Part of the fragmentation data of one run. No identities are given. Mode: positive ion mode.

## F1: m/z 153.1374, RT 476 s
113.0184 (10), 116.9572 (15), 153.1379 (100)

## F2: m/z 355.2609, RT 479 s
75.0244 (3), 77.0041 (3), 99.0620 (3), 115.0743 (3), 117.0737 (5), 189.0043 (3), 190.0073 (3), 203.1391 (3), 213.1843 (3), 214.8813 (4), 231.1264 (4), 233.1367 (2), 277.1328 (4), 286.1346 (5), 295.1628 (4), 331.3051 (16), 332.2965 (3), 353.0981 (3), 353.1837 (3), 353.2250 (3), 353.2781 (4), 355.2622 (100)

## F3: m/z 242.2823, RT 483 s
85.1004 (30), 177.9565 (12), 190.1140 (13), 219.9548 (5), 242.2848 (100)

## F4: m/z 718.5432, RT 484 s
95.0852 (10), 121.0270 (16), 137.1353 (13), 184.0716 (40), 199.1246 (12), 247.2618 (10), 250.0587 (9), 256.0824 (14), 264.2627 (14), 269.9071 (10), 274.0941 (27), 292.0968 (9), 340.2835 (11), 395.7883 (10), 520.5133 (20), 577.4246 (17), 577.4722 (14), 577.5180 (100), 578.5125 (34), 579.5167 (22), 712.4347 (12), 718.5346 (41)

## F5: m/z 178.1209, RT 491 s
117.9820 (8), 118.9384 (9), 119.0477 (20), 145.9915 (11), 168.9914 (6), 178.1229 (100)

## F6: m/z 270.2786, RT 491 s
85.1000 (16), 116.9671 (8), 119.0626 (11), 149.0128 (7), 186.9454 (10), 201.1176 (11), 202.8913 (9), 217.1935 (8), 247.9215 (8), 251.1923 (8), 270.2770 (100)

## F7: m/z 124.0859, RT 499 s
83.0619 (10), 96.0321 (10), 124.0876 (100)

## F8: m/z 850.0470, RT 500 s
184.0704 (8), 243.9407 (4), 245.9375 (11), 275.9779 (4), 305.9764 (5), 314.2791 (4), 357.9461 (5), 385.2733 (5), 385.9218 (4), 539.7038 (4), 543.9565 (10), 563.9687 (7), 652.5435 (4), 675.9819 (15), 676.9884 (4), 703.4733 (5), 807.9993 (100), 809.0053 (22), 810.0078 (4), 832.4916 (7), 848.5280 (7), 850.0446 (32)

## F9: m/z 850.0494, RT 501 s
79.0560 (11), 86.0947 (6), 173.9928 (7), 184.0739 (12), 185.9489 (7), 236.9577 (9), 248.9198 (7), 299.9221 (6), 305.9849 (8), 319.9378 (6), 364.3057 (8), 523.9494 (13), 583.9691 (12), 593.6606 (8), 675.9153 (7), 675.9857 (12), 808.0077 (100), 809.0088 (23), 847.4958 (7), 847.5664 (8), 848.4990 (9), 850.0492 (51)

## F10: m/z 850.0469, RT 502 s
84.0892 (6), 175.9856 (5), 185.9463 (6), 232.9269 (7), 263.0528 (5), 283.9956 (6), 305.9679 (6), 336.0259 (6), 351.9395 (5), 473.4695 (7), 498.1743 (7), 563.9695 (7), 655.9545 (8), 675.9797 (24), 789.3049 (9), 807.9994 (100), 808.9973 (22), 833.0778 (6), 836.4250 (7), 846.5927 (6), 847.6556 (7), 850.0442 (40)

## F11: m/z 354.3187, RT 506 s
79.0214 (11), 95.0158 (6), 113.0653 (5), 121.0662 (10), 126.1366 (8), 132.9847 (5), 136.0632 (4), 147.0849 (5), 148.1181 (4), 158.9677 (5), 178.9964 (5), 230.1380 (10), 251.2998 (5), 257.2294 (5), 284.8123 (5), 313.2903 (24), 326.7312 (6), 331.3013 (94), 331.8273 (5), 332.2973 (20), 350.3126 (6), 354.3175 (100)

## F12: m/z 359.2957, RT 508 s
80.9472 (46), 95.0857 (67), 117.9584 (98), 121.0974 (46), 131.0853 (48), 137.1363 (54), 149.1310 (52), 151.1469 (48), 156.0954 (50), 163.0772 (60), 211.0987 (100), 217.1912 (58), 235.1622 (44), 243.1681 (52), 267.2676 (35), 277.9066 (33), 285.9985 (60), 296.8311 (60), 315.2608 (44), 323.2734 (50), 341.2967 (56), 357.2632 (33)

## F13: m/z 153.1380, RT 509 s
84.9273 (10), 100.9301 (13), 110.0723 (9), 116.9766 (16), 153.1381 (100)

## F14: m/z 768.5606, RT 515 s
87.0420 (14), 151.1488 (9), 168.9565 (8), 177.1506 (9), 184.0709 (57), 203.1919 (15), 204.0853 (9), 269.1345 (9), 349.2458 (10), 385.2672 (10), 409.1620 (8), 472.9348 (12), 577.5046 (8), 582.7368 (8), 627.5411 (100), 628.5456 (11), 629.5419 (17), 710.6529 (9), 739.5740 (10), 765.3518 (13), 766.5623 (27), 768.5570 (75)

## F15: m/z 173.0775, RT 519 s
137.9617 (12), 149.9362 (7), 149.9560 (6), 173.0774 (100)

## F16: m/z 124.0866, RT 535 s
122.9623 (7), 123.0570 (16), 123.0904 (18), 123.9605 (9), 124.0864 (100)

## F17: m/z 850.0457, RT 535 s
169.0449 (4), 175.9888 (5), 184.0695 (14), 211.2076 (4), 212.9184 (7), 217.0785 (4), 232.9213 (4), 292.1018 (5), 359.9441 (5), 367.3169 (5), 369.9447 (4), 470.9871 (4), 531.1454 (7), 564.9575 (4), 655.9733 (5), 675.9748 (15), 780.5707 (4), 808.0054 (100), 808.4588 (4), 809.0037 (25), 809.9794 (6), 847.5700 (8)

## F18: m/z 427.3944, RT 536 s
109.1023 (24), 123.1134 (16), 133.9298 (13), 137.1348 (13), 159.1145 (22), 163.1495 (13), 173.0128 (15), 177.1597 (12), 191.1837 (12), 233.9067 (12), 240.1104 (12), 264.8429 (12), 283.1157 (12), 284.8128 (16), 285.2565 (14), 310.3199 (11), 345.2002 (14), 409.3371 (15), 409.3900 (12), 410.3860 (16), 425.3230 (11), 427.3910 (100)

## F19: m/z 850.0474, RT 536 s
184.0730 (6), 204.0849 (5), 245.9317 (3), 247.9948 (4), 254.9721 (4), 262.9432 (3), 431.9449 (4), 516.6312 (3), 543.7915 (6), 591.5790 (4), 650.4300 (3), 653.5532 (4), 675.9779 (7), 708.9155 (4), 722.8409 (4), 788.4938 (3), 808.0035 (100), 809.0127 (20), 828.7778 (4), 831.1587 (3), 832.4551 (3), 850.0380 (32)

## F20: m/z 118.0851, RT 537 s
94.9444 (3), 96.9976 (5), 118.0859 (100)

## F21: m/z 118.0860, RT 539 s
94.9432 (5), 118.0867 (100)

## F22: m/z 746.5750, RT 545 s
109.0644 (2), 124.9982 (3), 184.0726 (100), 603.5360 (7), 604.5472 (6), 605.5640 (3), 744.5633 (6), 746.5678 (21)

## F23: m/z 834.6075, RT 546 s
83.0513 (2), 119.0780 (3), 124.9977 (5), 146.9803 (2), 159.1163 (3), 166.0620 (3), 184.0729 (100), 185.0812 (4), 207.9948 (3), 341.3017 (6), 520.3852 (3), 649.5230 (17), 650.5175 (4), 650.5544 (3), 651.4918 (4), 651.5356 (16), 652.5370 (11), 653.5624 (3), 757.7203 (3), 808.0174 (3), 832.0781 (4), 834.5999 (45)

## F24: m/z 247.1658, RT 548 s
112.0792 (10), 124.0879 (100), 186.1107 (5), 212.8818 (8), 213.1523 (18), 247.1642 (39)

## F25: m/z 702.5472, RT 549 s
146.9765 (2), 184.0724 (100), 185.0775 (9), 186.0771 (4), 197.0713 (3), 268.2882 (3), 282.2875 (3), 307.9147 (3), 313.2712 (22), 339.2910 (14), 340.2947 (6), 341.2975 (3), 364.2676 (6), 390.2451 (3), 429.2120 (3), 478.3499 (3), 479.3215 (3), 561.5231 (7), 563.5522 (4), 675.7984 (3), 700.4894 (28), 702.5477 (17)

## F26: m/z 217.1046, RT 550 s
151.9376 (7), 161.1031 (9), 167.0192 (5), 199.0950 (14), 201.9512 (9), 203.8857 (11), 212.8875 (9), 217.1042 (100)

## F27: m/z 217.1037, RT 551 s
123.0804 (14), 160.1145 (9), 174.9569 (9), 184.9507 (10), 200.1248 (14), 217.1035 (100)

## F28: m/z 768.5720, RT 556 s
86.0949 (6), 107.0847 (4), 145.1070 (4), 146.9813 (10), 163.1111 (4), 179.0395 (4), 184.0730 (100), 186.0773 (5), 232.1274 (3), 274.0715 (4), 292.1000 (4), 341.3094 (6), 342.3035 (9), 373.0078 (4), 627.5394 (17), 628.5496 (11), 629.5367 (12), 630.5689 (4), 688.8206 (4), 765.4857 (4), 766.5708 (4), 768.5759 (40)

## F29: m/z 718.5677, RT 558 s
124.9992 (5), 184.0728 (100), 184.8906 (2), 185.0732 (7), 264.2609 (3), 274.0936 (3), 292.1070 (4), 367.2157 (2), 577.5200 (18), 578.5199 (6), 718.5697 (45)

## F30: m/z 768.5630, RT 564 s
86.0946 (5), 121.0986 (3), 161.1285 (4), 164.0107 (3), 184.0719 (100), 185.0782 (6), 204.0844 (3), 247.0417 (4), 262.2518 (3), 330.2749 (3), 360.3364 (3), 361.2763 (6), 366.1495 (3), 427.0268 (3), 452.7234 (3), 627.5323 (23), 628.5403 (7), 629.5422 (8), 630.5452 (3), 709.4724 (4), 766.5241 (5), 768.5633 (30)

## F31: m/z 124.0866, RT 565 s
123.0512 (5), 123.0907 (57), 123.9625 (5), 124.0378 (6), 124.0864 (100)

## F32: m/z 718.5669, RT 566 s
125.0014 (4), 184.0727 (100), 185.0759 (11), 577.5172 (20), 578.5269 (8), 579.5276 (2), 718.5718 (30)

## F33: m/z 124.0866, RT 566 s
80.0572 (4), 124.0865 (100)

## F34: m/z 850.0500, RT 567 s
109.0986 (5), 184.0734 (17), 305.9881 (8), 337.9521 (9), 353.2625 (6), 357.2909 (5), 451.1696 (5), 451.9522 (8), 480.9963 (9), 545.2698 (5), 649.5039 (7), 651.5165 (6), 658.9785 (5), 675.9760 (13), 676.9973 (7), 786.8736 (6), 808.0007 (100), 808.9658 (6), 809.0249 (9), 829.4318 (6), 848.4069 (7), 850.0590 (32)

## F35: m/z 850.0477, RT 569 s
165.9445 (5), 184.0716 (18), 245.9354 (11), 246.9291 (8), 276.9762 (7), 299.9332 (10), 306.9862 (8), 317.9347 (7), 325.9900 (5), 411.9460 (5), 431.9368 (6), 543.9682 (6), 635.9679 (6), 651.5331 (6), 675.9720 (10), 676.9857 (7), 695.9706 (10), 807.9144 (7), 807.9997 (100), 809.0068 (13), 810.0135 (7), 850.0414 (40)

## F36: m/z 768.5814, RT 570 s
87.0434 (3), 126.0541 (4), 134.1036 (4), 175.1490 (4), 179.1820 (3), 184.0726 (100), 185.0801 (7), 275.0333 (3), 310.3314 (4), 339.2921 (3), 446.7278 (5), 586.5250 (4), 627.5373 (32), 628.5328 (8), 629.5386 (14), 630.3952 (4), 630.5568 (8), 685.5141 (4), 748.5237 (5), 763.7668 (3), 766.5632 (7), 768.5873 (41)

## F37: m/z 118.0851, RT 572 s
93.9483 (9), 118.0854 (100)

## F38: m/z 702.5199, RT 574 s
83.0859 (4), 85.1005 (3), 95.0828 (3), 124.9988 (2), 184.0732 (100), 185.0755 (6), 279.2638 (3), 313.2727 (16), 314.2787 (5), 339.2874 (22), 364.2631 (7), 365.2575 (2), 390.2770 (5), 391.2779 (2), 462.2943 (4), 561.4752 (3), 561.5228 (6), 562.5269 (6), 700.4835 (2), 702.5133 (40)

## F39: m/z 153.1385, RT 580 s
153.0643 (8), 153.1156 (13), 153.1370 (100)

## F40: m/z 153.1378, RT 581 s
100.5849 (14), 153.1378 (100)

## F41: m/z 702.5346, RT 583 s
124.9980 (7), 181.2014 (3), 184.0312 (3), 184.0723 (100), 185.0654 (3), 266.2863 (4), 267.2869 (4), 279.2717 (3), 308.3044 (2), 313.2760 (18), 314.2755 (7), 339.2908 (12), 340.2974 (6), 364.2545 (3), 365.2670 (4), 390.2784 (6), 436.2834 (4), 462.2973 (3), 561.5120 (5), 699.3161 (3), 699.4851 (3), 700.4828 (4)

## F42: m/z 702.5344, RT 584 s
125.0005 (4), 184.0121 (3), 184.0722 (100), 185.0762 (11), 279.2696 (3), 305.2855 (2), 313.2726 (15), 314.2772 (4), 339.2857 (16), 340.2957 (8), 364.2708 (2), 385.2643 (2), 390.2689 (4), 391.2680 (2), 436.2829 (2), 561.5266 (2), 562.5314 (11), 563.5429 (2), 699.4007 (2), 702.5355 (28)

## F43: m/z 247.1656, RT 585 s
80.9488 (8), 124.0888 (100), 125.0834 (10), 135.9897 (8), 137.0906 (8), 146.0919 (12), 189.1087 (10), 205.1307 (8), 211.9733 (5)

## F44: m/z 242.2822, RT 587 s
113.1331 (7), 161.9715 (9), 181.1889 (8), 242.2834 (100)

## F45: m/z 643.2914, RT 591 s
125.0873 (5), 155.0995 (4), 177.1229 (5), 187.0283 (4), 206.1327 (6), 258.2370 (3), 281.1057 (4), 354.8924 (2), 437.1974 (4), 474.2912 (4), 499.7568 (4), 504.3484 (2), 515.4269 (5), 575.9980 (2), 600.0059 (3), 623.3050 (4), 623.3299 (6), 640.4141 (13), 640.5880 (3), 640.9051 (10), 641.4151 (3), 643.2951 (100)

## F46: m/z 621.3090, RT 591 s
97.0655 (12), 205.0443 (16), 215.1409 (31), 223.0355 (30), 223.0564 (35), 224.0520 (22), 233.1668 (14), 243.1683 (15), 267.9468 (15), 272.2108 (27), 279.1143 (53), 290.9347 (16), 335.1789 (34), 351.9586 (18), 453.1261 (30), 509.1806 (54), 565.2490 (22), 566.2697 (13), 596.0065 (12), 618.5867 (13), 619.3744 (14), 621.3129 (100)

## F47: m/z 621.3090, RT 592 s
117.0880 (11), 197.0251 (11), 223.0516 (100), 233.9589 (12), 248.9032 (11), 264.2626 (19), 279.1102 (27), 283.2651 (14), 289.9339 (14), 313.1152 (12), 331.9510 (27), 335.1705 (21), 349.9624 (11), 366.0376 (11), 433.1556 (11), 453.1143 (14), 455.9823 (15), 509.1785 (62), 510.1992 (14), 540.0092 (25), 565.2391 (35), 621.3065 (96)

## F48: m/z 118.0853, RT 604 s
115.9596 (9), 118.0861 (100)

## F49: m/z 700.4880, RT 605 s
86.0987 (7), 146.9817 (48), 184.0731 (48), 185.0729 (8), 313.2722 (20), 339.2978 (5), 340.2972 (6), 364.2657 (13), 495.4351 (12), 517.3809 (7), 517.4274 (19), 518.4267 (11), 519.4295 (10), 561.5209 (8), 639.1406 (7), 641.4050 (27), 642.4227 (10), 696.9807 (6), 698.4480 (30), 698.6090 (5), 698.9493 (23), 700.4938 (100)

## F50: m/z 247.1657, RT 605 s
87.0443 (8), 124.0845 (100), 162.0626 (7), 165.1135 (9), 165.9554 (12), 189.1132 (12), 224.0077 (9), 242.8514 (4), 247.1686 (54)

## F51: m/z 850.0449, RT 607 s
121.0622 (8), 124.9966 (5), 184.0741 (20), 239.1670 (7), 244.1691 (7), 266.0120 (7), 284.0000 (8), 305.9907 (6), 411.9719 (8), 478.2693 (6), 504.3359 (8), 635.9689 (9), 641.4394 (6), 669.5554 (8), 678.4914 (6), 782.5687 (16), 783.5795 (14), 807.9965 (100), 808.9904 (14), 809.0287 (7), 835.4974 (7), 850.0507 (49)

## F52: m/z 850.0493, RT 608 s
146.9828 (7), 184.0723 (42), 256.0268 (6), 261.9490 (7), 293.9752 (12), 299.9239 (8), 305.9745 (10), 359.9386 (7), 504.3340 (7), 526.2190 (7), 564.9610 (6), 599.5027 (6), 635.9597 (8), 675.9817 (16), 782.5754 (13), 783.5670 (15), 800.4376 (6), 807.9113 (11), 807.9983 (100), 809.0043 (26), 834.4755 (7), 850.0469 (21)

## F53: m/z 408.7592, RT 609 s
125.0002 (75), 156.9786 (61), 159.0306 (46), 195.1286 (48), 199.0052 (59), 199.9971 (43), 205.0174 (100), 211.2025 (45), 214.0119 (43), 247.1682 (46), 271.0900 (55), 282.0080 (57), 306.1400 (66), 311.2382 (71), 319.1729 (43), 321.1714 (88), 331.1771 (45), 347.1773 (57), 355.1876 (45), 357.1948 (79), 361.3247 (57), 396.2693 (48)

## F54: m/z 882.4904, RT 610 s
81.0686 (8), 137.1322 (12), 175.1504 (6), 184.0724 (14), 185.0802 (7), 229.9557 (5), 284.9989 (5), 305.9778 (100), 306.9817 (6), 307.9858 (8), 308.9939 (6), 385.1588 (5), 701.5402 (6), 702.4728 (5), 744.5681 (5), 750.5258 (5), 756.4744 (6), 756.5389 (6), 793.4762 (6), 879.5650 (9), 880.5064 (8), 882.4948 (68)

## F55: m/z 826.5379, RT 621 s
104.1039 (13), 140.0674 (17), 146.9829 (23), 184.0725 (73), 185.0812 (18), 305.9790 (56), 306.9850 (11), 367.3206 (11), 479.3276 (21), 622.4953 (13), 643.4624 (15), 644.4725 (30), 645.4564 (12), 649.5272 (14), 756.5933 (13), 760.5771 (21), 767.4694 (15), 768.4580 (20), 823.6142 (11), 824.5245 (17), 824.6114 (14), 826.5453 (100)

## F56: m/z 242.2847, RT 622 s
113.0579 (5), 133.9724 (8), 165.0267 (8), 176.1174 (8), 242.2856 (100)

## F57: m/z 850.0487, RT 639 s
146.9791 (7), 170.0330 (5), 184.0731 (31), 305.9782 (24), 431.9445 (6), 449.9940 (5), 452.3062 (5), 478.3298 (12), 547.4669 (11), 563.9641 (7), 675.9945 (8), 768.9968 (7), 782.5656 (15), 783.5760 (6), 784.5815 (7), 807.9974 (100), 809.0010 (15), 810.0145 (6), 830.4285 (6), 830.4736 (8), 848.4130 (7), 850.0453 (34)

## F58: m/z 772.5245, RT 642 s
117.0704 (14), 177.1660 (14), 184.0730 (100), 229.0043 (12), 332.2960 (24), 341.3127 (16), 385.2737 (88), 386.2713 (13), 388.2555 (19), 478.3269 (15), 479.3438 (14), 627.5533 (13), 629.5510 (63), 630.5476 (38), 631.5009 (19), 756.5631 (17), 760.5857 (23), 768.5887 (14), 769.6775 (12), 770.5747 (61), 770.6772 (16), 772.5178 (74)

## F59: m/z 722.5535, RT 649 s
95.0894 (3), 97.0997 (3), 135.1154 (2), 151.1472 (2), 184.0411 (3), 184.0723 (42), 251.0898 (4), 295.8483 (4), 311.2560 (2), 361.2773 (3), 364.2651 (2), 407.1525 (2), 422.2000 (3), 542.4930 (4), 544.4315 (4), 545.4616 (3), 668.4225 (2), 685.4496 (3), 719.5455 (3), 719.5801 (3), 720.5927 (3), 722.5577 (100)

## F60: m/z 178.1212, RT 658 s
119.0489 (36), 137.0626 (6), 178.1225 (100)

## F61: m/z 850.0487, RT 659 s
93.0676 (6), 125.9895 (5), 163.0134 (8), 184.0737 (27), 245.9372 (11), 254.9683 (8), 354.2615 (6), 473.3269 (7), 623.5171 (5), 629.3201 (7), 675.9817 (11), 695.9830 (6), 782.5631 (11), 783.5675 (6), 807.9058 (7), 808.0059 (100), 808.9979 (32), 809.0685 (6), 826.5224 (7), 846.5551 (10), 847.5733 (9), 850.0471 (55)

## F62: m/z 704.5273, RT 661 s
124.9979 (5), 184.0732 (100), 185.0766 (3), 186.0805 (2), 563.5370 (3), 564.5420 (3), 704.5269 (21)

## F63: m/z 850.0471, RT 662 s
119.0878 (5), 158.9809 (5), 184.0741 (12), 319.9347 (6), 337.9463 (4), 359.9694 (4), 472.9519 (5), 541.6808 (4), 586.2009 (4), 650.5423 (5), 651.5348 (6), 675.9818 (11), 782.5630 (8), 801.7032 (6), 807.9229 (5), 808.0023 (100), 808.9989 (22), 828.4379 (4), 846.5196 (7), 847.2600 (4), 847.6172 (5), 850.0516 (37)

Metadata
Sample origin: Mus musculus
MS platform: Bruker impact HD (Q-TOF)
Time: embryonic day 15.5
Study: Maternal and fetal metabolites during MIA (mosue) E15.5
